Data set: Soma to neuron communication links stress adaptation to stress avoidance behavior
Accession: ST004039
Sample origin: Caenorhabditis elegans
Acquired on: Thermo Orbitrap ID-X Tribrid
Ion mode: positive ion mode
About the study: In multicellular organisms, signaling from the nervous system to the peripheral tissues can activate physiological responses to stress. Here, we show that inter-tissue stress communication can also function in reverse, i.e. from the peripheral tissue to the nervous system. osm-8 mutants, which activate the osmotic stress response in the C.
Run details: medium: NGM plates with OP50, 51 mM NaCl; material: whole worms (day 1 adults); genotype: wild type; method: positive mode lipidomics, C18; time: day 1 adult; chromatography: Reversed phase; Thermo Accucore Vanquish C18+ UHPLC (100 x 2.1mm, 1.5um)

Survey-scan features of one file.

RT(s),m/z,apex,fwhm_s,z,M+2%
74,415.1877,1.1e6,11,-,-
74,415.2405,9.4e5,11,-,-
74,432.2126,6.4e5,12,-,-
74,268.2270,5.4e5,9,-,-
74,415.1751,5.1e5,15,-,-
74,344.2795,4.3e5,11,-,-
74,598.8839,3.8e5,11,-,-
74,446.2381,3.4e5,15,-,-
75,531.1523,6.0e5,17,1,41
75,494.2871,3.7e5,17,-,-
75,548.3743,3.0e5,17,2,-
75,412.3422,2.5e5,37,-,-
77,334.2378,5.5e5,6,-,-
77,513.8091,5.0e5,21,-,-
77,757.4481,4.5e5,12,1,-
77,293.2475,3.2e5,32,-,-
77,431.2062,2.8e5,20,-,-
77,281.1748,2.6e5,17,-,-
77,397.7980,2.1e5,14,-,-
78,438.2613,6.9e5,9,-,-
78,266.2478,6.3e5,8,-,-
78,283.1903,5.6e5,17,-,-
78,254.2114,4.3e5,9,-,-
78,295.2268,3.9e5,85,-,-
78,358.2588,2.0e5,26,-,-
78,369.2269,1.8e5,122,-,-
80,387.1931,1.5e6,8,1,-
80,307.2268,6.6e5,14,-,-
80,270.2428,2.9e5,8,-,-
80,293.2113,2.4e5,35,-,-
80,404.2196,2.3e5,8,-,-
80,289.2162,2.3e5,12,-,-
80,337.2373,1.9e5,35,-,-
80,409.1750,1.8e5,6,-,-
81,743.4325,6.5e5,8,1,-
81,263.0815,4.1e5,11,-,-
81,500.2773,3.6e5,8,-,-
81,504.2803,2.7e5,11,-,-
81,325.2009,2.6e5,210,-,-
81,283.1542,2.4e5,316,-,-
81,1026.6106,2.1e5,21,1,-
83,370.2952,6.7e5,12,1,-
83,641.4373,2.9e5,11,1,-
83,611.3901,2.2e5,9,-,-
83,598.3822,2.1e5,17,-,-
83,430.2699,2.0e5,9,-,-
84,304.2999,6.1e5,9,-,-
84,358.2953,4.7e5,12,1,-
84,265.2163,4.4e5,17,-,-
84,297.2424,3.9e5,111,-,-
84,628.2963,2.1e5,9,-,-
84,546.2699,2.1e5,8,-,-
84,474.2492,2.0e5,12,-,-
84,352.1967,1.8e5,106,-,-
86,429.2272,2.7e5,14,-,-
86,490.2436,2.6e5,9,-,-
86,518.2753,2.4e5,6,-,-
86,476.2766,2.2e5,9,1,-
88,528.3088,2.9e5,9,-,-
88,420.3109,2.7e5,9,-,-
88,368.3160,2.4e5,15,-,-
88,466.2925,1.8e5,11,-,-
89,503.3246,1.1e6,9,1,33
89,1051.7152,9.0e5,11,1,22
89,625.4423,8.6e5,6,1,-
89,388.2417,7.7e5,12,1,-
89,307.2632,4.7e5,21,1,-
89,351.2434,2.7e5,12,3,-
89,372.2745,2.0e5,52,-,-
91,516.3082,1.2e6,11,1,-
91,567.3640,9.5e5,9,1,-
91,309.2425,4.9e5,30,1,-
91,561.2306,4.2e5,11,-,-
91,336.2017,4.2e5,321,-,-
91,380.2279,4.0e5,122,-,-
91,374.2174,2.8e5,316,-,-
91,564.3379,2.5e5,14,-,-
92,584.3065,5.4e5,9,1,-
92,452.2771,3.5e5,8,-,-
92,311.2581,3.4e5,26,-,-
92,325.2738,3.4e5,47,-,-
92,496.3029,2.6e5,11,1,-
92,253.2162,2.3e5,58,-,-
92,280.2635,2.0e5,9,-,-
92,309.2788,1.8e5,26,-,-
94,534.2885,3.8e5,14,1,-
94,506.2571,3.1e5,14,-,-
94,576.3691,2.6e5,23,2,-
95,489.2299,2.0e5,15,-,-
97,251.2006,7.9e5,14,1,-
97,300.1806,2.3e5,122,-,-
98,376.1967,1.8e5,292,-,-
100,492.3077,3.3e5,12,1,-
100,696.3874,3.3e5,26,1,-
100,559.3008,3.2e5,18,1,-
100,587.3325,2.7e5,17,1,-
100,711.4066,2.6e5,15,1,-
100,374.2537,2.6e5,117,-,-
100,266.1500,2.4e5,11,-,-
101,489.2095,1.5e6,9,1,-
101,395.2063,1.0e6,11,1,-
101,467.2275,9.0e5,9,1,-
101,554.3322,8.8e5,9,1,-
101,525.2806,4.4e5,9,1,-
101,452.3218,3.6e5,12,-,-
101,510.2697,3.1e5,9,-,-
101,568.3479,2.7e5,9,-,-
101,292.2272,2.0e5,11,-,-
103,334.1861,7.5e5,316,-,-
103,294.2064,2.4e5,14,-,-
103,414.2269,2.0e5,8,-,-
103,442.2583,1.9e5,11,-,-
103,364.1967,1.9e5,176,-,-
104,388.2417,4.3e5,12,-,-
104,274.1649,3.1e5,315,-,-
104,857.4641,2.9e5,17,1,-
104,285.1697,2.4e5,154,-,-
104,416.2643,2.2e5,55,-,-
104,444.2956,1.9e5,55,-,-
104,251.1281,1.9e5,23,-,-
104,305.2475,1.8e5,41,-,-
104,321.2788,1.8e5,26,-,-
106,367.3206,2.3e5,18,-,-
106,298.3468,2.2e5,11,-,-
106,255.2319,1.8e5,15,-,-
107,564.3060,1.8e6,12,1,7
107,433.1775,1.0e6,14,1,29
107,478.2355,1.0e6,12,1,33
107,256.2271,7.7e5,11,1,-
107,450.2042,4.1e5,14,1,45
107,288.2534,3.5e5,74,-,-
107,491.2308,2.9e5,11,-,-
107,384.3472,2.5e5,20,-,-
109,503.3246,9.1e5,11,1,37
109,267.2319,7.3e5,17,1,-
109,472.2905,7.2e5,12,1,-
109,572.4369,1.9e5,14,-,-
109,542.2969,1.9e5,12,-,-
109,904.5504,1.8e5,8,-,-
110,323.2581,9.2e5,23,1,-
110,480.3083,8.9e5,11,1,-
110,274.2741,3.9e5,17,-,-
110,522.2591,2.7e5,9,-,-
110,778.4288,2.3e5,20,1,-
110,542.3023,1.8e5,9,-,-
112,372.3108,6.2e5,9,1,-
112,422.3265,5.2e5,12,1,-
112,484.3843,2.3e5,17,-,-
112,340.2846,2.2e5,20,-,-
112,530.3236,2.1e5,18,-,-
112,528.4106,2.0e5,18,-,-
113,640.3610,1.2e6,23,1,10
113,561.3640,9.2e5,15,2,-
113,342.3003,2.2e5,26,-,-
113,297.1699,1.7e5,146,-,-
115,1121.7209,3.6e5,15,1,-
115,360.2381,3.2e5,152,-,-
115,374.3265,3.1e5,11,-,-
115,440.3582,3.0e5,15,-,-
115,430.9607,2.4e5,29,3,-
115,938.5024,2.0e5,55,-,-
115,282.2428,1.9e5,15,-,-
115,410.3265,1.9e5,15,-,-
116,268.2635,1.1e6,11,1,-
116,286.2741,1.0e6,11,1,-
116,357.2147,6.2e5,9,2,-
116,735.4042,5.8e5,9,-,-
116,418.2436,3.0e5,332,-,-
116,390.2123,2.2e5,315,-,-
118,476.2770,9.3e5,11,1,-
118,645.9375,4.2e5,18,2,-
118,438.2613,3.6e5,8,-,-
118,540.3062,3.4e5,14,1,-
118,396.3320,2.8e5,12,-,-
118,294.2428,2.5e5,17,-,-
118,654.3768,1.8e5,18,-,-
119,378.2122,1.2e6,318,-,-
119,567.3640,9.3e5,12,1,-
119,666.3770,2.5e5,21,1,-
119,452.2491,2.4e5,119,-,-
119,335.2793,2.3e5,14,-,-
119,478.3012,1.9e5,67,-,-
121,468.3085,2.2e6,11,1,-
121,267.1720,1.2e6,12,1,-
121,269.2476,4.7e5,17,-,-
121,528.2720,3.6e5,9,-,-
121,328.2038,2.4e5,12,-,-
121,255.1229,2.4e5,155,-,-
121,464.2769,2.0e5,6,-,-
121,352.3058,1.8e5,12,-,-
122,506.3237,8.1e5,12,1,-
124,398.3266,6.7e5,12,1,-
124,334.1781,5.4e5,12,-,-
124,291.2531,3.5e5,15,-,-
124,668.3927,3.3e5,26,1,-
124,616.3605,2.2e5,21,1,-
124,954.4977,2.0e5,56,-,-
126,448.3421,5.3e5,11,1,-
127,326.2690,1.9e5,23,-,-
127,605.3901,1.9e5,40,-,-
127,329.1570,1.9e5,115,-,-
129,426.2617,9.2e5,8,1,-
129,682.3715,6.1e5,21,1,-
129,292.2247,2.4e5,11,-,-
130,324.2170,1.1e6,14,1,-
130,452.2772,5.8e5,9,1,-
130,922.5071,4.0e5,77,1,-
130,313.2376,2.9e5,17,-,-
130,395.1000,2.1e5,14,-,-
130,630.4788,2.0e5,17,-,-
132,502.2928,1.8e6,9,1,-
132,399.2506,9.1e5,11,1,-
132,332.3312,5.3e5,11,1,-
132,317.1150,5.1e5,11,-,-
132,270.2792,3.9e5,11,-,-
132,579.2929,3.5e5,8,1,-
132,906.5123,3.0e5,99,-,-
132,586.4527,2.2e5,23,-,-
132,516.3061,2.1e5,8,-,-
133,386.3266,1.2e6,9,1,-
133,258.2428,7.4e5,12,1,-
133,434.2384,2.3e5,310,-,-
135,566.3219,4.6e5,15,1,-
135,314.2690,1.9e5,14,-,-
136,692.3924,6.6e5,20,1,-
136,542.4264,2.9e5,21,1,-
136,391.3207,2.4e5,26,-,-
136,400.3058,2.1e5,15,-,-
136,406.2799,2.0e5,118,-,-
138,392.2279,4.7e5,339,-,-
138,295.2632,4.1e5,14,-,-
138,642.3772,3.9e5,27,1,-
138,320.2585,3.9e5,14,-,-
138,351.2530,2.1e5,35,-,-
138,888.5011,1.8e5,47,1,-
139,440.2772,1.3e6,8,1,-
139,351.2895,2.6e5,68,-,-
139,532.3390,2.2e5,11,1,-
139,299.2581,2.0e5,9,-,-
139,598.3824,1.8e5,17,2,-
141,424.3422,1.5e6,11,1,-
141,498.4001,3.3e5,20,1,-
141,300.3261,1.8e5,11,-,-
142,706.4080,1.7e6,20,1,10
144,504.3067,5.9e5,11,1,-
144,454.3739,4.1e5,17,1,-
144,410.3476,3.6e5,23,-,-
145,682.4079,5.2e5,29,-,-
145,279.2319,2.7e5,32,-,-
147,513.8092,3.1e5,8,2,-
147,349.2949,3.1e5,20,-,-
147,655.3982,3.0e5,30,-,-
147,1026.6109,2.2e5,6,-,-
147,476.3118,1.9e5,11,-,-
148,272.2948,9.3e5,11,1,-
148,337.2738,5.1e5,11,1,-
148,500.2751,4.8e5,8,-,-
148,366.3214,2.6e5,15,-,-
150,296.2584,1.1e6,12,1,-
150,542.3218,9.4e5,11,1,-
150,305.2687,5.2e5,14,1,-
150,288.1806,2.6e5,141,-,-
151,440.2772,2.3e6,8,1,-
151,756.4444,2.2e5,27,-,-
151,683.4114,2.0e5,30,-,-
151,520.3132,2.0e5,27,-,-
153,684.3871,2.6e5,23,-,-
153,363.2209,2.1e5,134,-,-
153,644.4945,1.9e5,18,-,-
154,291.2320,2.2e5,18,-,-
156,326.3781,5.6e5,11,1,-
156,372.3472,3.0e5,14,-,-
156,622.3709,2.7e5,11,1,-
156,619.3799,2.5e5,26,-,-
156,842.4536,2.5e5,9,-,-
156,655.9001,2.4e5,27,-,-
157,362.2174,1.0e6,315,-,-
157,580.3602,3.9e5,17,-,-
157,314.3054,2.3e5,9,-,-
157,634.4526,1.9e5,14,-,-
157,600.4683,1.9e5,23,1,-
159,436.2541,3.8e5,321,-,-
159,448.2905,3.7e5,119,-,-
159,258.2791,2.2e5,12,-,-
159,724.4187,2.0e5,21,-,-
160,304.1755,2.9e5,150,-,-
160,590.4262,2.9e5,14,-,-
160,512.4156,2.8e5,24,-,-
160,284.3312,2.5e5,11,-,-
160,556.4419,2.5e5,21,-,-
160,339.3371,1.8e5,8,-,-
162,318.1911,8.1e5,316,-,-
162,618.3764,6.4e5,24,-,-
162,376.2330,4.7e5,321,-,-
162,450.3578,4.2e5,9,1,-
162,694.4079,2.2e5,29,1,-
162,330.1912,1.9e5,152,-,-
162,403.2326,1.8e5,24,-,-
163,667.9505,1.4e6,15,2,-
163,506.2872,1.0e6,8,1,-
163,306.2403,6.8e5,11,1,-
163,445.6361,4.6e5,17,3,-
163,1334.8938,3.3e5,15,1,-
163,546.3998,3.1e5,12,-,-
163,592.3270,2.5e5,9,-,-
163,564.2954,2.1e5,11,-,-
165,346.2740,1.1e6,12,1,-
165,368.2562,2.1e5,11,-,-
166,583.3771,2.3e6,15,2,-
166,1165.7469,1.0e6,14,1,26
166,468.3894,3.3e5,24,-,-
166,389.2539,2.7e5,8,3,-
166,502.3738,2.5e5,17,-,-
166,385.1834,2.0e5,119,-,-
168,325.2737,5.7e5,9,-,-
168,644.3931,4.4e5,27,-,-
168,458.3475,2.6e5,15,-,-
168,488.2742,2.2e5,8,-,-
168,732.4235,2.0e5,18,-,-
170,424.3633,3.1e5,26,-,-
170,660.3870,2.9e5,29,1,-
170,492.2804,2.3e5,163,-,-
170,281.2475,2.3e5,87,-,-
171,530.3216,1.8e6,11,1,-
171,568.3373,3.8e5,11,-,-
171,592.3600,2.4e5,15,-,-
171,380.3370,2.0e5,23,-,-
171,610.3710,1.8e5,9,-,-
173,786.5031,4.9e5,12,1,30
173,307.2632,3.7e5,29,1,-
173,508.3137,2.3e5,12,-,-
173,506.2964,2.1e5,29,-,-
173,363.3106,2.0e5,30,-,-
173,327.3370,1.9e5,8,-,-
173,608.3931,1.8e5,12,-,-
174,400.3421,1.7e6,9,1,-
176,272.2584,5.9e5,11,-,-
176,570.8250,2.7e5,18,-,-
176,744.4446,2.1e5,14,-,-
177,402.3577,1.7e6,11,1,-
177,322.2741,1.2e6,12,1,-
177,309.2788,6.5e5,30,-,-
177,708.4237,5.1e5,26,1,30
177,614.4839,3.2e5,24,1,-
177,694.4289,2.7e5,12,1,-
177,319.2843,2.6e5,21,-,-
177,372.2381,1.8e5,46,-,-
179,636.3868,6.7e5,8,1,-
179,431.3154,2.5e5,15,-,-
179,492.3078,2.2e5,8,-,-
179,413.3049,2.0e5,12,-,-
180,606.3764,9.6e5,18,1,-
180,423.2198,3.2e5,15,-,-
180,494.3238,2.8e5,9,-,-
180,645.3964,2.0e5,24,-,-
180,438.2698,1.9e5,149,-,-
180,352.2269,1.9e5,11,-,-
182,602.3509,2.1e6,17,1,8
182,746.4395,6.5e5,17,1,-
182,492.3246,3.8e5,6,-,-
182,534.3548,3.5e5,12,1,-
182,732.4444,2.5e5,12,1,84
182,475.2975,2.3e5,6,-,-
183,615.3462,7.7e5,18,1,-
183,557.2929,4.4e5,17,1,-
183,579.2747,3.2e5,18,1,-
183,632.3918,3.0e5,32,-,-
183,525.3534,2.3e5,17,-,-
183,272.1493,2.1e5,175,-,-
183,301.1646,2.0e5,312,-,-
185,494.2869,4.1e5,6,-,-
185,668.9538,4.0e5,15,-,-
185,353.3526,3.2e5,11,-,-
185,532.3023,2.7e5,6,-,-
185,419.3152,1.9e5,14,-,-
186,429.2998,1.9e5,18,-,-
188,1165.7470,1.5e6,9,1,25
188,670.4079,2.9e5,27,1,-
188,518.3217,2.3e5,11,-,-
188,389.5883,1.8e5,17,-,-
189,702.9532,6.5e5,14,2,-
189,676.4182,5.2e5,17,1,-
189,525.6880,2.4e5,29,3,-
189,787.5265,2.3e5,15,2,-
189,270.2791,2.1e5,11,-,-
189,1404.8992,1.9e5,11,1,-
189,600.4682,1.8e5,73,-,-
191,298.2740,1.3e6,11,1,-
191,646.4079,5.5e5,20,1,-
191,468.9712,3.9e5,12,-,-
191,755.4690,2.3e5,8,-,-
192,462.2972,1.9e5,8,-,-
194,959.6099,1.2e6,6,1,-
194,502.2905,9.8e5,9,1,-
194,1008.7004,8.8e5,8,1,-
194,438.3789,6.4e5,27,-,-
194,872.5059,4.1e5,62,-,-
194,660.4235,3.7e5,14,1,-
194,748.4555,3.7e5,14,-,-
195,996.6002,2.3e6,8,1,20
